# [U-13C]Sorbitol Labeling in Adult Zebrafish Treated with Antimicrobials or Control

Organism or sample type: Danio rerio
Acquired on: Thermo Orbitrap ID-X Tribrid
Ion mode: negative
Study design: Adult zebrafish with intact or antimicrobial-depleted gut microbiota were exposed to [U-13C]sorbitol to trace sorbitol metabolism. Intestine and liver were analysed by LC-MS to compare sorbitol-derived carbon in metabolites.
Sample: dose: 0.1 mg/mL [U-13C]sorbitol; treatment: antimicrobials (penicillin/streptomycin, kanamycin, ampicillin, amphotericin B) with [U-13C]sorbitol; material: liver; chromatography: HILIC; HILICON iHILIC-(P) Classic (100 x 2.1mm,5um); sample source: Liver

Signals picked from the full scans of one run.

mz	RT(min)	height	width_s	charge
119.035	10.02	4.0e5	5	-
146.046	10.03	5.7e6	7	1
128.036	10.03	3.4e5	6	1
147.049	10.03	3.3e5	10	1
102.056	10.05	2.5e5	5	-
146.046	10.07	4.8e6	4	1
128.036	10.08	2.4e5	2	-
89.025	10.08	9.8e4	4	-
141.017	10.12	1.1e6	2	-
128.036	10.12	1.8e5	3	-
112.986	10.13	4.1e5	9	-
128.035	10.16	8.5e4	4	-
119.035	10.19	7.0e5	18	-
112.986	10.20	4.2e5	5	-
146.966	10.21	1.1e5	6	-
132.030	10.24	9.1e5	2	-
89.025	10.26	1.1e5	3	-
146.046	10.27	2.1e5	4	-
88.041	10.28	1.2e5	4	-
132.030	10.31	2.2e6	8	1
88.041	10.31	1.4e5	5	-
123.902	10.38	9.4e4	4	-
112.986	10.40	4.1e5	2	-
112.986	10.45	4.5e5	10	-
132.031	10.47	2.3e5	4	-
174.957	10.47	1.3e5	4	-
89.025	10.52	1.3e5	4	-
112.986	10.58	4.1e5	2	-
141.017	10.60	1.7e6	31	-
112.986	10.60	4.5e5	6	-
89.025	10.60	1.3e5	5	-
182.989	10.61	1.2e5	61	-
112.986	10.62	4.3e5	2	-
141.017	10.63	1.6e6	3	-
119.035	10.65	7.7e5	32	-
89.025	10.67	1.3e5	7	-
171.007	10.68	1.1e5	7	1
89.025	10.73	1.2e5	3	1
112.986	10.74	4.5e5	6	-
117.020	10.74	1.6e5	2	-
89.025	10.77	1.2e5	3	1
117.020	10.80	3.3e5	3	-
89.025	10.82	1.2e5	2	-
117.019	10.85	4.3e5	5	1
146.966	10.87	2.0e5	39	-
117.020	10.89	4.6e5	7	1
112.986	10.89	4.4e5	4	-
89.025	10.89	1.2e5	6	-
119.035	10.93	6.7e5	3	-
112.986	10.94	4.3e5	4	-
89.025	10.95	1.2e5	4	-
140.012	10.96	5.4e5	9	-
112.986	10.97	4.3e5	2	-
96.970	10.97	1.1e5	4	-
78.959	10.99	2.2e5	7	-
96.970	10.99	2.0e5	2	-
78.959	11.01	2.5e5	3	-
78.959	11.04	5.0e5	3	-
174.041	11.04	1.6e5	6	1
78.959	11.06	8.8e5	2	-
78.959	11.12	1.4e6	8	-
194.947	11.12	2.4e5	8	-
96.970	11.13	3.4e6	11	1
78.959	11.14	1.4e6	2	-
347.041	11.16	9.0e4	10	-
141.017	11.22	1.4e6	3	-
78.959	11.22	8.4e5	4	-
96.970	11.24	1.5e6	2	-
78.959	11.26	4.7e5	2	-
141.017	11.27	1.5e6	4	-
112.986	11.29	4.4e5	8	-
89.025	11.29	1.1e5	2	-
78.959	11.33	3.0e5	2	-
112.986	11.35	4.2e5	2	1
78.959	11.35	2.9e5	2	-
96.970	11.37	6.7e5	2	-
112.986	11.37	4.5e5	2	1
78.959	11.38	2.6e5	5	-
89.025	11.38	1.2e5	4	1
112.986	11.40	4.5e5	2	1
119.035	11.43	7.3e5	24	-
96.970	11.43	5.3e5	2	-
119.035	11.45	7.0e5	2	-
96.970	11.45	4.7e5	2	-
78.959	11.45	1.9e5	2	-
112.986	11.46	4.5e5	5	-
96.970	11.47	4.5e5	3	-
89.025	11.47	1.2e5	6	-
112.986	11.49	4.3e5	2	-
78.959	11.50	1.7e5	2	-
146.966	11.51	1.2e5	15	-
78.959	11.53	2.7e5	3	-
119.035	11.56	6.2e5	5	-
96.970	11.56	4.4e5	5	-
78.959	11.56	3.8e5	2	-
141.017	11.57	1.5e6	2	-
210.029	11.57	7.4e5	3	-
78.959	11.57	4.5e5	2	-
112.986	11.57	4.3e5	4	-
89.025	11.57	1.1e5	2	-
147.030	11.59	3.4e5	8	1
210.029	11.62	1.1e6	7	1
78.959	11.62	6.5e5	2	-
96.970	11.62	5.0e5	8	-
192.018	11.62	1.1e5	7	1
78.959	11.64	6.5e5	8	-
119.035	11.66	6.0e5	4	-
89.025	11.68	1.2e5	4	-
112.986	11.69	4.7e5	7	-
96.970	11.71	3.2e5	3	-
89.024	11.73	1.2e5	7	-
119.035	11.78	7.1e5	3	-
96.970	11.78	2.5e5	6	-
78.959	11.79	1.7e5	7	-
112.986	11.82	4.6e5	10	-
96.970	11.83	1.7e5	4	-
112.986	11.84	4.4e5	3	-
89.025	11.85	1.3e5	4	-
259.023	11.86	1.0e5	7	1
123.902	11.87	1.0e5	58	1
96.970	11.89	1.4e5	13	-
119.035	11.90	7.7e5	12	-
426.023	11.90	2.8e5	8	1
89.025	11.91	1.2e5	3	-
112.986	11.94	4.8e5	6	1
141.017	11.96	1.7e6	15	-
89.025	11.97	1.3e5	16	-
112.986	11.98	4.6e5	2	-
119.035	12.01	7.6e5	4	1
133.014	12.03	2.8e5	2	-
112.986	12.04	4.6e5	4	-
119.035	12.06	7.3e5	7	-
112.986	12.08	4.4e5	11	-
141.017	12.14	1.5e6	2	-
133.014	12.15	2.1e6	9	1
115.004	12.15	1.5e5	9	1
146.966	12.28	1.5e5	76	-
89.025	12.30	1.2e5	8	-
133.014	12.31	2.6e5	2	-
112.986	12.32	4.3e5	2	-
112.986	12.34	4.5e5	6	-
89.025	12.36	1.3e5	3	-
112.986	12.37	4.7e5	4	-
115.004	12.39	1.1e5	8	-
119.035	12.41	7.4e5	3	-
112.986	12.44	4.6e5	3	-
112.986	12.47	4.7e5	2	-
123.902	12.50	9.7e4	51	-
89.025	12.55	1.3e5	18	-
112.986	12.60	4.3e5	2	-
141.017	12.62	1.8e6	71	-
112.986	12.62	4.7e5	10	-
182.989	12.62	1.3e5	88	-
112.986	12.65	4.6e5	2	1
259.023	12.67	3.1e5	8	1
112.986	12.69	4.6e5	2	-
112.986	12.72	4.8e5	4	-
89.024	12.75	1.3e5	3	-
89.024	12.79	1.3e5	3	-
112.986	12.82	4.7e5	7	-
89.025	12.82	1.3e5	3	-
89.025	12.94	1.3e5	2	1
112.986	12.99	4.7e5	2	-
112.986	13.01	4.8e5	8	-
119.035	13.09	7.8e5	42	1
89.025	13.10	1.3e5	4	-
123.902	13.13	9.8e4	13	-
119.035	13.18	7.9e5	10	-
112.986	13.19	4.9e5	11	-
89.025	13.19	1.3e5	3	-
89.025	13.23	1.2e5	10	-
112.986	13.31	4.3e5	17	-
156.991	13.32	3.7e6	4	-
141.017	13.32	1.4e6	4	-
119.035	13.32	5.4e5	2	-
78.959	13.35	1.4e5	5	-
217.003	13.35	8.5e4	8	-
505.990	13.36	3.1e5	5	1
119.035	13.41	1.2e6	2	1
78.959	13.41	2.4e5	7	-
156.947	13.42	1.5e6	2	-
272.934	13.44	1.8e5	9	-
388.877	13.44	1.6e5	9	-
156.991	13.45	7.5e6	15	1
212.913	13.45	1.7e6	11	1
310.890	13.45	3.6e5	8	1
156.947	13.46	1.7e6	15	1
119.035	13.46	1.5e6	5	1
174.957	13.47	1.5e7	14	1
350.921	13.47	6.1e5	11	-
119.035	13.49	1.4e6	3	-
78.959	13.49	2.0e5	5	-
174.961	13.50	1.4e5	16	-
174.960	13.51	1.6e5	14	-
96.960	13.55	6.0e5	2	-
96.960	13.57	6.0e5	7	-
294.916	13.58	1.6e5	8	1
174.957	13.60	9.8e6	2	-
96.960	13.61	3.5e5	3	-
141.017	13.62	1.2e7	6	-
